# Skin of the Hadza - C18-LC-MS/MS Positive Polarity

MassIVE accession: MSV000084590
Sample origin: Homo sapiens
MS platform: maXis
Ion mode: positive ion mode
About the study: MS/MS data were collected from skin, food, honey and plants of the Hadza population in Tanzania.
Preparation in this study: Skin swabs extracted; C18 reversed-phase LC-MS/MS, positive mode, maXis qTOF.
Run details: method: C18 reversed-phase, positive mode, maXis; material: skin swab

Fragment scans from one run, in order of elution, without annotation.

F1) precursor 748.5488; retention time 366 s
<pre>
{748.5485, 999}
{745.4475, 46}
{731.5162, 127}
{588.3301, 43}
{566.6543, 44}
{543.3210, 55}
{506.7495, 61}
{447.5495, 48}
{415.2342, 46}
{345.2455, 53}
{339.2759, 47}
{309.2010, 44}
{305.2145, 43}
{283.1752, 51}
{277.0825, 53}
{274.2436, 82}
{185.1925, 44}
{177.1155, 143}
{141.1654, 89}
{136.1090, 56}
{133.0856, 277}
{117.0917, 82}
</pre>

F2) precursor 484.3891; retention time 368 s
<pre>
{484.3902, 994}
{473.3054, 280}
{469.3666, 256}
{468.3611, 415}
{467.3590, 999}
{453.3511, 323}
{451.0934, 294}
{429.0814, 251}
{406.2596, 381}
{365.1361, 299}
{343.9387, 256}
{341.1569, 299}
{327.2018, 550}
{273.2420, 256}
{221.1433, 405}
{196.0840, 285}
{195.1274, 299}
{177.1141, 507}
{145.8380, 265}
{133.0869, 603}
{99.0825, 256}
{89.0585, 521}
</pre>

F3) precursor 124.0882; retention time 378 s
<pre>
{124.0890, 999}
{117.0937, 89}
{100.0307, 76}
{90.0953, 30}
{90.0198, 114}
{82.0243, 27}
</pre>

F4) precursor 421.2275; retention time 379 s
<pre>
{421.2285, 313}
{419.1788, 46}
{416.1088, 54}
{409.6974, 52}
{369.1470, 45}
{366.3143, 44}
{357.1748, 59}
{356.6715, 50}
{347.6835, 55}
{344.2702, 48}
{343.2752, 53}
{342.2705, 303}
{341.2689, 999}
{241.2183, 58}
{219.1798, 75}
{216.0592, 46}
{199.1721, 91}
{182.1394, 50}
{167.0323, 44}
{149.0268, 48}
{146.9835, 55}
{115.0885, 44}
</pre>

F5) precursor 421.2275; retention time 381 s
<pre>
{421.2283, 219}
{419.1803, 51}
{383.2374, 43}
{378.3722, 35}
{377.1897, 32}
{366.1359, 57}
{344.3112, 35}
{342.2753, 166}
{342.1233, 40}
{341.2690, 999}
{321.1444, 37}
{253.1268, 36}
{238.2111, 43}
{207.1693, 42}
{199.0994, 46}
{167.0788, 41}
{155.0798, 35}
{146.9807, 40}
{121.1055, 50}
{117.0765, 39}
{102.0673, 39}
{90.9181, 40}
</pre>

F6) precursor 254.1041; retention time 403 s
<pre>
{254.1017, 999}
{239.1428, 210}
{237.2279, 205}
{228.1752, 150}
{228.0971, 295}
{219.1131, 205}
{216.2005, 200}
{213.1941, 160}
{197.1021, 195}
{193.9522, 215}
{193.1059, 240}
{186.1168, 180}
{173.1078, 175}
{172.8568, 225}
{172.1204, 250}
{172.0988, 519}
{168.1166, 245}
{167.1847, 195}
{143.1165, 235}
{123.0941, 275}
{121.0972, 185}
{116.0808, 375}
</pre>

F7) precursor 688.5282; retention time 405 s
<pre>
{688.5240, 999}
{686.4229, 135}
{678.3779, 149}
{672.4948, 178}
{671.5089, 250}
{663.8844, 151}
{619.4462, 135}
{606.4409, 161}
{470.2968, 144}
{415.2430, 137}
{353.2418, 125}
{345.2314, 135}
{326.8605, 120}
{213.2288, 130}
{201.1871, 211}
{178.1216, 115}
{177.1147, 216}
{169.1998, 137}
{147.1161, 142}
{133.0869, 536}
{117.0948, 195}
{111.1202, 151}
</pre>

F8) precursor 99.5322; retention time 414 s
<pre>
{99.5307, 166}
{90.5246, 999}
</pre>

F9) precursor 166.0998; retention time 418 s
<pre>
{166.0994, 965}
{150.1022, 263}
{149.9537, 210}
{149.1052, 253}
{148.0897, 210}
{138.1068, 214}
{125.1186, 58}
{125.0875, 258}
{124.0879, 999}
{99.9138, 24}
</pre>

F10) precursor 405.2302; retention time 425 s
<pre>
{403.2863, 325}
{403.2437, 280}
{388.3405, 280}
{360.3453, 424}
{360.2547, 333}
{357.2346, 386}
{337.2090, 318}
{334.0765, 363}
{329.1634, 310}
{327.2760, 288}
{326.2723, 431}
{325.2764, 999}
{290.9590, 303}
{289.1542, 340}
{261.1314, 348}
{229.1962, 363}
{217.0450, 379}
{214.2247, 310}
{206.1143, 356}
{185.1352, 363}
{175.0875, 310}
{139.1735, 492}
</pre>

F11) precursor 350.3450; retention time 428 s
<pre>
{350.3476, 999}
{348.2765, 494}
{333.2986, 773}
{321.3197, 337}
{320.1767, 256}
{307.3234, 302}
{307.2467, 285}
{306.1777, 290}
{252.2330, 238}
{233.1390, 261}
{233.1147, 285}
{227.2419, 250}
{226.2210, 308}
{219.0187, 337}
{199.1925, 296}
{194.7864, 314}
{186.0542, 221}
{165.1573, 296}
{147.1329, 285}
{147.0798, 314}
{127.1482, 256}
{85.0611, 221}
</pre>

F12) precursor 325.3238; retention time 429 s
<pre>
{325.3261, 999}
{323.3152, 235}
{310.3108, 209}
{308.2933, 194}
{307.2678, 282}
{306.2893, 256}
{304.2086, 377}
{301.7273, 277}
{295.9841, 251}
{295.2901, 157}
{295.0681, 230}
{291.2758, 162}
{278.1198, 293}
{265.1609, 194}
{259.2437, 246}
{247.2563, 241}
{242.1187, 194}
{137.1318, 167}
{127.1079, 183}
{125.1296, 267}
{95.0827, 256}
{85.0611, 199}
</pre>
